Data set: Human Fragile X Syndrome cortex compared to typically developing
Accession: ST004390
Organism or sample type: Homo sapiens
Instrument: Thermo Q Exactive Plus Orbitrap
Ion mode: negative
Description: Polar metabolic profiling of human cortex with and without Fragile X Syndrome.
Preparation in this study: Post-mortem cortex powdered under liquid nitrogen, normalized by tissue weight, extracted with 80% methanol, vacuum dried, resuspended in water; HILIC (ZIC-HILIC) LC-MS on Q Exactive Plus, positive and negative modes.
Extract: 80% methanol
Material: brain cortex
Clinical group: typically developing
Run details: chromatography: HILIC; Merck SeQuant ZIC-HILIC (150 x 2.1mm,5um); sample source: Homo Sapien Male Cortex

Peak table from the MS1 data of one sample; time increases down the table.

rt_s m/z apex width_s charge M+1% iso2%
442 277.032 5.9e4 17 - - -
442 394.958 3.9e4 19 1 17 -
442 140.965 3.5e4 13 - - -
442 278.057 3.0e4 12 - - -
442 180.957 3.0e4 20 - - -
443 316.981 1.6e5 19 1 12 12
443 279.053 1.4e5 10 - - -
443 244.167 1.2e5 20 1 16 -
443 287.052 5.5e4 18 - - -
443 175.115 5.2e4 103 - - -
443 331.556 4.9e4 23 2 23 -
443 293.069 3.9e4 22 - - -
443 333.996 3.9e4 13 - - -
443 293.050 3.8e4 9 - - -
443 289.007 3.3e4 15 - - -
443 120.056 3.0e4 10 - - -
444 686.101 5.3e4 26 1 24 -
444 379.101 3.9e4 25 1 9 -
444 315.985 3.8e4 20 - - -
445 117.018 1.9e5 30 - - -
445 334.992 1.4e5 18 - - -
445 167.012 4.7e4 7 - - -
445 186.114 4.1e4 88 - - -
445 594.064 3.4e4 16 - - -
445 322.083 3.2e5 13 - - -
445 303.058 1.6e5 13 - - -
445 438.985 2.9e4 20 - - -
446 213.186 6.8e4 151 - - -
446 308.995 3.7e4 8 - - -
446 357.050 2.9e4 12 - - -
446 378.098 2.4e5 25 - - -
446 325.040 3.2e4 15 - - -
448 74.992 1.1e5 38 - - -
448 135.033 7.1e4 19 - - -
448 315.094 6.1e4 16 - - -
448 360.011 4.5e4 17 - - -
448 103.058 3.8e4 28 - - -
448 242.052 3.7e4 15 - - -
448 124.039 3.6e4 51 - - -
448 207.000 3.4e4 16 - - -
448 188.545 3.3e4 13 - - -
448 325.084 3.3e4 12 - - -
448 137.986 2.9e4 17 - - -
448 153.016 2.8e4 25 - - -
448 361.007 1.3e5 21 - - -
449 121.028 3.2e5 15 - - -
449 129.018 2.9e5 12 - - -
449 152.995 1.6e5 10 - - -
449 201.088 1.4e5 32 - - -
449 140.071 7.9e4 26 - - -
449 167.013 7.4e4 12 - - -
449 277.086 4.8e4 19 - - -
449 267.013 3.2e4 13 - - -
451 366.109 1.1e5 14 - - -
451 267.025 1.0e5 15 - - -
451 158.045 7.8e4 13 - - -
451 368.109 5.7e4 13 - - -
451 435.054 4.6e4 12 - - -
451 91.029 3.4e4 15 - - -
451 283.030 1.2e5 20 - - -
451 357.032 7.3e4 13 - - -
452 211.001 1.7e5 13 - - -
452 168.018 1.7e5 17 - - -
452 129.091 1.6e5 93 - - -
452 189.002 1.6e5 17 - - -
452 346.056 7.9e4 20 1 15 -
452 124.014 7.2e4 17 - - -
452 78.958 7.1e4 6 - - -
452 143.034 5.2e4 19 - - -
452 173.117 3.2e4 26 - - -
452 140.965 3.1e4 6 - - -
452 135.944 3.0e4 15 - - -
452 146.064 2.9e4 7 - - -
453 87.007 2.0e5 30 - - -
453 263.071 7.0e4 19 - - -
453 307.067 5.4e4 12 - - -
453 133.013 4.6e4 15 - - -
453 359.048 4.6e4 17 - - -
455 191.055 2.6e5 16 1 12 -
455 174.012 1.2e5 52 - - -
455 167.028 6.7e4 9 - - -
455 166.012 6.4e4 17 - - -
455 120.056 4.7e4 6 - - -
455 253.093 3.7e4 27 - - -
455 137.986 3.3e4 9 - - -
455 139.006 2.9e4 12 - - -
455 320.092 1.5e5 19 1 14 -
455 420.083 4.8e4 12 1 16 -
456 368.125 2.2e5 12 - - -
456 71.012 1.5e5 10 - - -
456 84.044 7.0e4 16 - - -
456 296.952 5.6e4 17 - - -
456 110.975 5.4e4 22 - - -
456 163.024 4.9e4 15 - - -
456 396.120 3.9e4 14 - - -
456 352.093 3.5e4 14 - - -
456 165.074 3.2e4 12 - - -
456 333.069 3.0e4 10 - - -
456 162.022 2.8e4 16 - - -
457 397.116 1.5e5 12 - - -
457 300.076 4.0e4 13 - - -
457 327.141 3.6e4 10 - - -
458 179.055 3.1e5 28 - - -
458 120.011 2.7e5 13 - - -
458 123.901 3.8e4 64 - - -
458 272.063 3.5e4 11 - - -
458 444.082 3.4e4 10 - - -
458 228.099 3.2e4 23 - - -
458 177.040 3.0e4 9 - - -
458 175.024 2.9e4 17 - - -
458 324.099 1.6e5 13 - - -
458 353.090 1.1e5 16 - - -
458 302.092 8.5e4 7 - - -
458 231.070 4.8e4 20 - - -
458 434.134 3.6e4 10 - - -
459 363.023 2.1e5 25 1 14 8
459 80.964 1.0e5 32 - - -
459 268.105 9.4e4 27 1 14 -
459 223.028 5.5e4 23 - - -
459 462.129 4.9e4 8 1 15 -
459 345.104 3.6e4 13 - - -
459 441.000 3.5e4 23 1 22 -
459 355.136 3.1e4 9 - - -
459 187.061 2.9e4 20 - - -
460 243.046 6.2e4 10 - - -
461 101.023 3.0e5 6 - - -
461 115.075 2.1e5 6 - - -
461 239.115 6.9e4 12 1 24 -
461 362.027 5.2e4 25 - - -
461 233.097 3.6e4 32 - - -
461 363.074 3.5e4 14 - - -
461 94.992 2.9e4 35 - - -
461 344.110 2.8e4 20 - - -
462 163.060 1.7e5 22 - - -
462 273.121 1.1e5 16 1 16 -
462 221.051 8.0e4 12 - - -
462 275.082 4.5e4 13 - - -
462 243.034 4.1e4 12 - - -
462 190.071 3.1e4 6 - - -
462 385.133 3.0e4 10 - - -
464 99.007 2.5e5 13 - - -
464 438.175 3.6e4 15 - - -
464 219.027 3.3e4 15 - - -
464 174.828 3.0e4 7 - - -
464 255.822 1.5e5 7 - - -
465 121.028 3.0e5 7 - - -
465 170.832 1.4e5 20 - - -
465 168.835 8.7e4 17 - - -
465 239.030 7.4e4 9 - - -
465 259.816 7.0e4 6 - - -
465 381.085 6.9e4 26 1 14 -
465 219.845 4.2e4 7 - - -
465 167.044 3.4e4 10 - - -
465 214.071 3.2e4 19 - - -
465 261.012 3.1e4 7 - - -
465 166.065 2.9e4 7 - - -
467 257.819 1.5e5 7 - - -
467 382.551 1.2e5 30 - - -
467 172.829 7.5e4 17 - - -
467 207.068 7.5e4 19 - - -
467 83.024 7.4e4 6 - - -
467 239.017 5.2e4 9 - - -
467 241.027 4.5e4 7 - - -
467 212.056 4.1e4 19 - - -
467 123.055 3.3e4 10 - - -
468 145.013 3.2e5 7 - - -
468 78.958 1.4e5 10 - - -
468 107.035 1.1e5 10 - - -
468 115.039 7.4e4 196 - - -
468 279.089 4.0e4 23 - - -
468 360.087 9.5e4 28 1 27 -
469 326.065 1.8e5 10 1 15 38
469 354.109 1.5e5 13 - - -
469 284.049 1.4e5 16 - - -
469 201.801 1.2e5 24 - - -
469 89.027 6.7e4 6 - - -
469 286.912 4.4e4 16 - - -
469 220.146 4.0e4 7 - - -
469 198.808 3.4e4 14 - - -
470 498.164 1.2e5 13 1 23 -
470 267.035 5.2e4 15 - - -
471 208.934 2.2e5 23 - - -
471 213.088 1.1e5 26 - - -
471 366.057 1.0e5 12 1 15 32
471 309.077 9.7e4 16 - - -
471 260.998 5.9e4 11 - - -
471 245.056 4.2e4 14 - - -
471 245.078 3.8e4 17 - - -
471 497.168 3.6e4 13 - - -
471 190.091 3.5e4 16 - - -
471 213.143 3.5e4 14 - - -
471 245.054 3.1e4 11 - - -
471 96.008 2.9e4 7 - - -
471 254.698 2.8e4 16 - - -
471 335.065 1.6e5 22 - - -
471 245.125 9.5e4 19 - - -
472 177.844 3.2e4 7 - - -
472 293.082 2.9e4 17 - - -
473 400.135 3.3e5 18 1 23 3
473 262.996 5.3e4 10 - - -
